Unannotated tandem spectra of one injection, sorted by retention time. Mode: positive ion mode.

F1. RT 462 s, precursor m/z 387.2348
strong (>30%): 217.119 258.159 299.163
medium (5-30%): 93.075 124.045 137.060 138.865 159.077 161.142 178.098 181.085 213.112 218.122 231.903 259.169 260.147 261.146 271.169 275.156 276.160 287.162 289.173 300.162 301.178 369.255 370.250 385.229 385.272

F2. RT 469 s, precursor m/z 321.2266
strong (>30%): 49.988 109.101 127.159 132.882 133.096 137.098 149.126 150.027 153.087 166.052 173.133 179.174 197.115 208.089 215.107 216.144 233.157 241.103 249.190 258.128 259.245 269.961 270.989 277.219 281.187 312.198 319.132 319.224

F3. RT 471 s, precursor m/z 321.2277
strong (>30%): 52.897 96.087 130.091 144.855 147.079 147.130 149.021 171.070 173.099 177.052 187.135 208.949 215.145 217.810 232.895 233.152 239.148 239.884 246.142 258.900 262.196 282.280 287.169 299.054 319.152 319.223

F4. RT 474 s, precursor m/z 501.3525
strong (>30%): 66.085 145.107 158.956 215.144 226.956 253.103 288.783 289.105 293.064 309.979 317.130 318.183 324.857 350.911 354.671 357.195 379.193 395.224 400.215 405.208 415.257 424.195 447.238 448.253 472.840 482.347 488.918 499.360

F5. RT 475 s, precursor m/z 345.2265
strong (>30%): 343.190
medium (5-30%): 89.962 97.008 105.073 137.063 143.064 149.132 151.081 155.084 161.095 177.165 195.122 216.996 220.928 223.167 233.147 242.304 262.927 272.333 278.896 283.203 301.218 303.243 304.190 311.263 317.006 321.201 329.247

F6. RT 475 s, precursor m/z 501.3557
strong (>30%): 140.066 145.063 153.114 159.079 161.126 178.078 215.071 219.027 220.177 230.076 235.072 251.084 270.186 294.934 299.167 313.218 321.233 331.259 351.086 368.882 376.165 379.302 402.165 435.215 472.753 482.291 499.276 499.795

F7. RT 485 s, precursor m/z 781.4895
strong (>30%): 166.093 177.088 201.182 217.120 229.120 231.131 245.153 259.173 261.143 289.216 329.213 339.195 345.213 380.268 382.270 397.237 409.268 413.267 417.251 418.268 481.332 504.330 592.512 689.827 716.478 731.486 747.522 779.510

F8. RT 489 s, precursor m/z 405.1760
strong (>30%): 369.217
medium (5-30%): 367.201 368.203 370.220 371.211 372.220
weak (<5%): 331.222 333.241 403.192

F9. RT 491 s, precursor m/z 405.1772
strong (>30%): 369.217
medium (5-30%): 331.219 370.221 371.216 372.215
weak (<5%): 184.139 211.065 230.103 315.170 332.226 333.243 348.192 348.663 348.693 349.193 356.259 367.209 368.199 403.196 403.329

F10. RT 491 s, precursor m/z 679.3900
strong (>30%): 135.112 154.133 161.099 166.126 174.095 189.120 205.062 226.956 260.166 261.130 286.084 324.187 329.192 369.205 401.229 463.316 465.288 496.353 497.573 517.154 537.980 548.547 550.423 570.822 585.259 615.439 672.350 673.863

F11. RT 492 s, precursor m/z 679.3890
strong (>30%): 178.104 179.072 217.119 219.178 226.954 243.141 244.135 299.766 313.176 320.246 337.365 345.237 356.980 395.294 401.220 413.267 413.673 472.879 517.457 524.370 535.393 549.394 561.398 580.367 590.707 649.437 663.475 677.503

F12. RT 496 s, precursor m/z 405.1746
strong (>30%): 333.243 367.203 369.215
medium (5-30%): 109.099 283.187 315.213 316.220 334.243 335.244 353.184 355.175 355.204 368.205 370.223 371.214 403.182
weak (<5%): 107.084 119.015 153.075 171.013 175.155 186.099 191.156 284.191 316.305 319.823 336.216 341.689

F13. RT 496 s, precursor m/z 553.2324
strong (>30%): 139.109 158.102 189.019 191.145 197.135 202.163 263.163 263.900 297.003 302.215 303.122 309.195 326.258 326.880 345.238 383.212 406.945 417.252 418.884 419.185 441.943 473.356 474.005 487.164 494.276 516.417 550.643 551.082

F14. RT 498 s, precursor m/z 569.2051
strong (>30%): 156.098 159.114 161.101 187.165 205.142 211.059 216.923 226.958 235.136 255.175 277.183 297.112 305.173 341.247 373.241 427.271 430.922 431.746 438.113 452.324 456.975 503.142 513.309 523.058 537.490 546.488 566.446 567.299

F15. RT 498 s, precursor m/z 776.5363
strong (>30%): 56.925 99.048 147.033 178.099 203.047 217.119 217.222 229.122 243.132 245.149 277.140 289.179 297.176 311.172 313.186 325.204 343.177 350.266 367.230 413.272 427.246 501.304 513.318 555.266 561.382 662.949 747.514 776.533

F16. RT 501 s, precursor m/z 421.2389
strong (>30%): 106.075 154.058 171.067 227.123 251.109 307.071 309.130 321.272 327.200 330.090 354.154 385.179
medium (5-30%): 135.045 135.080 145.097 157.020 164.116 166.971 201.159 232.798 239.055 288.178 288.932 310.126 317.176 361.242 374.203 405.168

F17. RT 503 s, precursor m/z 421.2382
strong (>30%): 319.139 387.145
medium (5-30%): 134.071 143.064 147.118 153.059 161.131 163.989 165.130 190.027 226.959 228.987 271.805 285.179 288.911 301.131 307.223 309.132 321.146 343.188 369.261 377.866 383.181 385.187 386.155 389.133 401.236 419.030

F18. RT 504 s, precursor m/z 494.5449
strong (>30%): 105.077 118.938 131.087 137.056 147.115 171.117 171.205 183.068 204.120 211.149 213.123 236.135 242.288 247.173 266.135 288.922 290.922 299.119 315.155 345.208 400.861 426.893 431.201 442.926 449.213 455.084 479.350 492.533

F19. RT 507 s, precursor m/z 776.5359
strong (>30%): 119.045 150.065 161.061 171.122 173.125 189.131 191.101 219.109 227.184 245.151 257.198 259.126 261.103 273.181 311.194 313.220 360.127 365.257 412.286 425.272 449.335 513.313 517.058 524.780 543.311 579.403 628.081 644.877

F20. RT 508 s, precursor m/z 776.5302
strong (>30%): 91.053 119.086 141.107 158.966 161.058 161.134 192.115 201.089 205.119 217.125 233.032 243.212 262.924 271.175 272.182 327.197 327.228 329.183 341.215 352.281 355.249 358.203 363.277 365.261 367.168 403.151 418.057 549.391

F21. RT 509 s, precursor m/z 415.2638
strong (>30%): 107.088 133.100 149.133 164.121 167.108 200.105 205.082 214.923 217.161 228.127 232.164 242.047 243.132 259.100 261.102 279.052 283.166 287.133 288.902 289.129 317.155 327.186 372.903 385.138 387.141 397.274 413.184 413.287

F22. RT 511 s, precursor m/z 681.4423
strong (>30%): 134.066 139.109 171.122 193.079 218.138 229.120 264.132 271.182 292.917 299.219 301.143 301.219 329.194 356.236 369.215 381.234 391.158 423.291 427.278 429.267 463.320 479.340 481.280 549.392 565.773 577.412 631.444 679.430

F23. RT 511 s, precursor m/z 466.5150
strong (>30%): 111.993 159.119 161.136 165.127 207.028 214.249 223.069 225.217 242.283 246.973 253.088 265.104 270.311 298.242 315.866 320.093 321.244 355.155 365.872 383.149 385.173 387.176 431.184 432.185 433.315 441.147 463.358 464.992

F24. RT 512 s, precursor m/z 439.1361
strong (>30%): 403.178 405.176
medium (5-30%): 317.145 349.169 351.169 367.198 368.208 369.200 401.163 404.180 406.179
weak (<5%): 95.090 141.159 163.070 197.138 231.058 243.812 300.150 319.139 350.177 357.180 365.185 381.191 382.197 387.141 389.166 391.152 407.182

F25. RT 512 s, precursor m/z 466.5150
strong (>30%): 77.938 151.074 158.109 180.113 207.108 213.195 215.250 219.103 220.103 223.122 225.053 226.947 277.123 277.160 285.072 285.209 299.164 332.158 333.127 372.764 393.195 395.226 399.909 419.258 420.951 423.253 433.178 452.307

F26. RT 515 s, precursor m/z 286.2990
strong (>30%): 68.878 109.103 124.007 135.117 138.076 140.896 155.083 159.984 162.138 162.983 180.182 213.167 217.146 218.770 220.933 221.117 224.826 229.099 284.288

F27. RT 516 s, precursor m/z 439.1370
strong (>30%): 403.177 405.176
medium (5-30%): 301.130 317.142 349.171 351.168 367.202 368.204 369.200 381.196 383.190 389.159 391.162 401.166 404.181 406.180 407.183
weak (<5%): 105.073 158.101 238.161 350.169 365.183 386.726 388.148 390.154 403.111 406.977 437.226

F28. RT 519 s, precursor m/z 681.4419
strong (>30%): 178.096 179.110 185.107 217.099 220.133 262.073 263.130 264.133 265.117 327.188 345.104 353.298 362.163 371.118 400.224 405.257 411.244 411.276 429.267 450.764 531.378 549.394 551.306 582.376 583.379 663.454 678.446 679.351

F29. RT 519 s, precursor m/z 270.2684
strong (>30%): 128.984 161.063 165.099 169.162 173.080 176.099 177.099 183.106 187.143 214.223 221.085 248.173

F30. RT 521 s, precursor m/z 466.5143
strong (>30%): 119.084 125.098 134.096 175.076 178.168 181.019 189.059 195.031 201.086 204.117 208.014 219.115 250.923 259.107 273.109 283.116 295.198 301.239 308.184 309.055 313.207 322.243 393.294 409.224 441.201 447.175 463.300 464.312

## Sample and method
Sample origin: Cyanobacteria
Acquired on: maXis
Preparation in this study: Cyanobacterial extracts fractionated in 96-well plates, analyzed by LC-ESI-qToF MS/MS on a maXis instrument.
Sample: method: LC-ESI-qToF MS/MS, maXis
Title: Cyanobacteria
Repository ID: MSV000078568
